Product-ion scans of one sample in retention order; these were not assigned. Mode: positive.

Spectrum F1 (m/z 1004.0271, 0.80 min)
pk 84.0788 30
pk 214.2314 9
pk 250.9092 8
pk 416.8769 7
pk 418.7224 10
pk 504.6740 8
pk 599.1826 9
pk 727.0063 8
pk 812.6642 7
pk 851.7280 9
pk 866.7469 11
pk 943.9847 100
pk 944.9793 29
pk 950.6057 4

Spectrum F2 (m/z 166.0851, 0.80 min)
pk 107.0494 8
pk 120.0798 33
pk 121.0876 18
pk 124.9545 8
pk 146.9434 11
pk 166.0840 100

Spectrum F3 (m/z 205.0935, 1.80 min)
pk 130.0642 7
pk 132.0825 4
pk 146.0564 8
pk 170.0510 7
pk 187.0028 5
pk 188.0042 6
pk 188.0717 100
pk 189.0726 26
pk 205.0957 23

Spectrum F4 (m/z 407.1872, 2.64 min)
pk 99.8789 5
pk 155.0917 9
pk 203.0564 4
pk 236.9609 4
pk 265.0695 5
pk 275.0471 6
pk 295.0755 3
pk 341.0834 4
pk 349.1808 19
pk 350.1975 6
pk 351.1826 3
pk 376.1432 4
pk 381.0788 3
pk 387.0268 3
pk 407.1904 100

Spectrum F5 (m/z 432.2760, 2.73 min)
pk 89.0542 9
pk 133.0834 25
pk 134.0794 7
pk 175.0871 8
pk 177.1114 7
pk 178.1139 8
pk 231.0123 7
pk 233.0788 5
pk 240.1554 5
pk 244.9769 11
pk 265.1644 7
pk 274.9709 7
pk 283.1687 5
pk 322.9187 7
pk 371.2292 6
pk 415.2567 100
pk 416.2490 22
pk 417.2773 7
pk 420.8283 5

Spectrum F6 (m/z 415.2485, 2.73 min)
pk 133.0919 13
pk 177.1105 27
pk 234.9305 15
pk 265.1738 11
pk 283.1677 5
pk 294.1600 22
pk 345.2311 8
pk 367.1095 11
pk 371.2324 11
pk 415.2516 100

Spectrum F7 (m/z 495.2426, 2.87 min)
pk 173.0938 7
pk 307.1610 5
pk 362.9855 3
pk 387.1900 3
pk 399.1223 6
pk 421.2408 7
pk 424.1939 5
pk 437.2378 14
pk 438.2541 5
pk 438.5055 5
pk 459.0586 6
pk 493.2817 6
pk 495.2438 100

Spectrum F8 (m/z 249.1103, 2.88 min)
pk 161.0995 4
pk 170.0601 17
pk 171.0761 20
pk 175.0772 10
pk 187.0714 9
pk 191.0973 10
pk 204.0860 8
pk 216.0809 6
pk 231.1387 8
pk 232.0819 11
pk 249.1085 100

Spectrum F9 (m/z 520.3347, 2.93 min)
pk 89.0602 7
pk 133.0858 8
pk 177.1112 35
pk 221.0214 8
pk 238.9619 8
pk 239.1503 10
pk 250.9111 9
pk 266.1761 7
pk 317.9322 6
pk 325.1316 8
pk 362.9060 9
pk 370.9613 8
pk 397.2464 8
pk 397.8996 6
pk 409.9438 8
pk 431.9627 7
pk 446.9920 6
pk 458.2636 7
pk 459.2970 11
pk 486.3099 12
pk 503.3014 72
pk 504.3040 32
pk 505.3020 12
pk 520.3382 100

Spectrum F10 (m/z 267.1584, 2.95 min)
pk 193.0934 79
pk 206.0442 100
pk 249.1028 50

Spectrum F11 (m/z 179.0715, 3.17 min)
pk 137.9613 4
pk 147.0470 12
pk 155.9700 13
pk 161.0627 21
pk 179.0683 100

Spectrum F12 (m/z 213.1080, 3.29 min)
pk 109.0974 14
pk 137.0950 15
pk 143.9886 14
pk 167.9422 14
pk 185.0201 14
pk 190.0545 10
pk 213.1110 100

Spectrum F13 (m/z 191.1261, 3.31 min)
pk 101.0581 100
pk 131.1132 36
pk 166.8539 11
pk 167.0547 17
pk 175.1015 32

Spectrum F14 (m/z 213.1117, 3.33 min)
pk 143.9932 3
pk 162.0101 10
pk 171.0456 4
pk 195.1205 5
pk 213.1106 100

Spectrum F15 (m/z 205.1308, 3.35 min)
pk 149.9807 8
pk 169.0829 8
pk 178.1219 9
pk 205.1328 100

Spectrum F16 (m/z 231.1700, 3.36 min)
pk 85.0391 10
pk 98.1057 13
pk 114.1276 10
pk 186.0881 12
pk 203.0287 13
pk 205.1481 3
pk 222.0398 7
pk 231.1729 100

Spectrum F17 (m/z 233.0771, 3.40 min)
pk 86.0956 7
pk 106.5641 3
pk 222.2315 7
pk 233.0789 100

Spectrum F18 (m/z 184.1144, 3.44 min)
pk 131.9730 12
pk 143.0871 22
pk 155.0648 11
pk 158.1424 17
pk 159.9661 10
pk 161.0999 46
pk 167.0685 10
pk 177.9853 12
pk 179.1077 30
pk 180.0150 12
pk 184.1169 100

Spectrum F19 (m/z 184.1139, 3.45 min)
pk 143.0849 5
pk 143.9561 5
pk 156.1337 9
pk 159.9653 6
pk 161.0949 44
pk 163.1087 5
pk 163.1198 6
pk 177.9719 6
pk 179.1121 28
pk 184.1133 100

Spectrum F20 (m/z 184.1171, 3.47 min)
pk 93.0309 15
pk 114.9595 11
pk 125.0810 5
pk 145.1026 7
pk 156.1331 11
pk 159.9844 2
pk 160.9683 12
pk 161.0977 35
pk 162.0996 5
pk 163.1126 14
pk 167.1090 13
pk 180.1164 11
pk 184.1148 100

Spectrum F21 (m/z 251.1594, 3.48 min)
pk 117.1170 2
pk 150.9846 8
pk 171.0881 8
pk 207.0777 6
pk 249.1919 4
pk 251.1624 100

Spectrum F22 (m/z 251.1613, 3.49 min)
pk 189.1274 8
pk 251.1620 100

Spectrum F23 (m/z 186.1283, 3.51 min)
pk 93.0382 9
pk 93.0762 8
pk 99.0628 13
pk 107.0845 10
pk 123.0763 11
pk 127.0918 15
pk 145.1071 19
pk 152.1118 10
pk 163.1138 100
pk 163.9582 15
pk 181.0159 11
pk 181.1240 44
pk 181.7880 6
pk 181.9527 10
pk 186.1303 60

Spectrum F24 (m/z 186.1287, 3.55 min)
pk 98.9850 18
pk 126.0413 12
pk 145.1032 28
pk 161.1006 13
pk 163.1138 100
pk 163.8492 5
pk 164.1201 40
pk 181.1241 37

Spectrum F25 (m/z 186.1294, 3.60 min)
pk 127.0820 10
pk 127.1011 17
pk 128.0924 14
pk 128.9492 11
pk 145.1055 9
pk 163.0072 15
pk 163.1148 100
pk 164.1145 13
pk 180.0176 7
pk 181.1248 30
pk 186.1294 81

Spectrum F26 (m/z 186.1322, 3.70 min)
pk 75.0230 6
pk 111.0800 8
pk 119.9739 10
pk 127.0924 7
pk 129.0717 12
pk 134.0121 7
pk 145.1025 11
pk 163.1124 57
pk 164.1134 7
pk 167.1413 8
pk 181.1306 44
pk 182.1406 9
pk 186.1283 100

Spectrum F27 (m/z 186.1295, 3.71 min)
pk 107.0520 11
pk 128.0973 11
pk 134.9403 10
pk 143.9971 8
pk 146.1058 8
pk 162.9754 6
pk 163.0617 7
pk 163.1140 92
pk 164.1164 7
pk 179.9843 11
pk 181.1245 23
pk 186.1304 100

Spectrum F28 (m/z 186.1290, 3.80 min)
pk 76.0323 11
pk 93.0405 11
pk 145.1049 8
pk 161.1041 6
pk 163.1132 96
pk 164.1249 10
pk 169.9636 10
pk 178.0151 7
pk 181.1237 31
pk 181.9415 9
pk 186.1319 100

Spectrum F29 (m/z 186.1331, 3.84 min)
pk 89.0427 13
pk 95.0151 9
pk 95.0402 8
pk 96.0186 5
pk 103.0532 7
pk 122.0657 7
pk 127.0960 18
pk 145.1026 9
pk 159.9650 4
pk 162.9541 8
pk 163.1153 68
pk 164.1158 19
pk 167.1037 7
pk 181.1223 36
pk 186.1299 100

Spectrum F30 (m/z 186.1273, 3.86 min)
pk 79.0204 6
pk 97.0474 5
pk 99.0575 11
pk 145.1024 19
pk 163.1149 100
pk 164.0303 7
pk 164.1193 4
pk 165.1211 4
pk 170.0601 6
pk 181.1242 52
pk 182.1281 16
pk 186.1306 51

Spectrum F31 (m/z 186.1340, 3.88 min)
pk 75.0260 6
pk 93.0364 9
pk 95.0207 6
pk 97.0522 8
pk 99.0599 5
pk 101.0397 6
pk 121.0704 10
pk 145.1044 9
pk 145.9951 7
pk 163.1147 87
pk 164.1180 14
pk 165.1237 7
pk 167.1069 10
pk 169.0813 5
pk 173.0399 7
pk 181.1267 47
pk 182.1291 9
pk 186.1315 100

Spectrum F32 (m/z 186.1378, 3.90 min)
pk 82.0692 8
pk 89.0451 6
pk 100.9324 4
pk 121.0671 8
pk 125.0339 6
pk 127.0957 9
pk 139.0798 5
pk 145.1002 4
pk 163.1140 100
pk 163.9372 7
pk 164.1137 6
pk 181.1226 28

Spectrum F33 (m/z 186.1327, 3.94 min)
pk 75.0267 16
pk 104.0602 5
pk 125.0663 5
pk 127.0982 9
pk 139.1095 5
pk 145.1007 19
pk 146.1075 6
pk 163.1143 100
pk 164.1148 6
pk 180.0210 4
pk 181.1248 23
pk 186.1308 62

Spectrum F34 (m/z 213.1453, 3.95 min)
pk 143.9931 16
pk 153.0835 13
pk 166.9805 13
pk 169.1239 11
pk 171.1002 17
pk 196.1423 18
pk 213.1440 100

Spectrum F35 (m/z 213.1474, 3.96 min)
pk 162.0093 4
pk 191.9507 5
pk 195.1004 7
pk 213.1452 100

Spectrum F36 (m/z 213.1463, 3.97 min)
pk 130.0872 98
pk 199.0266 100

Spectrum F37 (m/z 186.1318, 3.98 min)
pk 79.0196 5
pk 103.0537 4
pk 127.0920 9
pk 145.1077 8
pk 163.1144 100
pk 164.1158 9
pk 181.1252 33
pk 182.1315 5
pk 186.1295 84

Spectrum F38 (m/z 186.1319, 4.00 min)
pk 107.0534 6
pk 127.0964 6
pk 128.0966 6
pk 140.1390 5
pk 145.1048 17
pk 146.1060 6
pk 163.1131 100
pk 164.1145 16
pk 180.9861 6
pk 181.1273 42
pk 182.1284 6
pk 186.1303 60

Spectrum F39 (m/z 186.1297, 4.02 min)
pk 75.0269 5
pk 85.0997 5
pk 97.0469 5
pk 97.0643 4
pk 128.0895 5
pk 141.0612 6
pk 145.1016 12
pk 163.0056 4
pk 163.1149 100
pk 174.0238 5
pk 181.1254 30
pk 181.9512 8
pk 186.1308 96

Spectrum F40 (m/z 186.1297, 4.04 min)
pk 90.0459 5
pk 93.0339 7
pk 95.0166 5
pk 107.0483 5
pk 110.1033 5
pk 128.0949 5
pk 145.1075 17
pk 163.1146 100
pk 164.1171 17
pk 181.1265 40
pk 186.1298 80

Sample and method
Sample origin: Homo sapiens
Mass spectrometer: maXis
Preparation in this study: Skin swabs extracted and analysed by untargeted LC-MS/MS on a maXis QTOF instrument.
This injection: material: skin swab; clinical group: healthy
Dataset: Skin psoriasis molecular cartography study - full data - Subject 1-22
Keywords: Skin, Psoriasis
